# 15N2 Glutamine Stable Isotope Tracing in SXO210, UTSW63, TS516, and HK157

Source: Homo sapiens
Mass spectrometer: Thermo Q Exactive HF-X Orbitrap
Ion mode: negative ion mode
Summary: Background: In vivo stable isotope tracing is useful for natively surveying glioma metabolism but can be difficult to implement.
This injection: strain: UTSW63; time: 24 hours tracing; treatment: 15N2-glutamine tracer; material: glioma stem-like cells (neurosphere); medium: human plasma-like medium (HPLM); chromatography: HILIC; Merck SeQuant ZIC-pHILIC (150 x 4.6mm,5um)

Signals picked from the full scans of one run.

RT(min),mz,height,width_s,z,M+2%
1.32,109.004,4.0e6,14,-,-
1.32,73.029,3.0e6,13,-,-
1.32,155.001,2.4e6,16,-,-
1.32,87.045,1.2e6,23,-,-
1.34,94.980,7.6e6,6,-,-
1.34,223.037,3.8e6,8,-,-
1.34,135.945,2.7e6,9,-,-
1.34,208.026,1.5e6,29,-,-
1.36,124.999,1.4e7,10,-,-
1.38,141.017,1.6e6,21,-,-
1.39,168.989,7.1e6,21,-,-
1.39,94.981,6.9e6,6,-,-
1.39,157.123,1.9e6,13,1,-
1.49,141.017,1.7e6,8,-,-
1.51,94.980,9.6e6,9,-,-
1.51,185.010,4.3e6,22,-,-
1.51,76.970,1.6e6,22,-,-
1.51,172.958,1.2e6,14,-,-
1.53,124.999,1.6e7,12,-,-
1.55,136.015,4.7e6,38,-,-
1.55,73.029,3.2e6,13,1,-
1.55,136.999,2.7e6,46,-,-
1.55,179.021,8.5e5,71,-,-
1.57,212.021,1.5e7,74,1,-
1.57,143.107,7.5e6,8,1,-
1.57,168.989,6.6e6,9,-,-
1.57,185.010,4.8e6,8,-,-
1.57,223.037,4.6e6,15,1,-
1.57,109.004,4.3e6,15,-,-
1.57,164.010,4.0e6,52,1,2
1.57,135.945,3.8e6,22,-,-
1.57,155.001,3.2e6,8,-,-
1.57,185.994,2.3e6,51,-,-
1.57,208.026,1.8e6,6,-,-
1.57,172.958,1.6e6,8,-,-
1.57,180.031,1.4e6,183,-,-
1.57,137.940,1.4e6,61,-,-
1.57,260.032,1.4e6,186,-,-
1.57,181.015,8.2e5,61,-,-
1.57,194.010,8.2e5,183,-,-
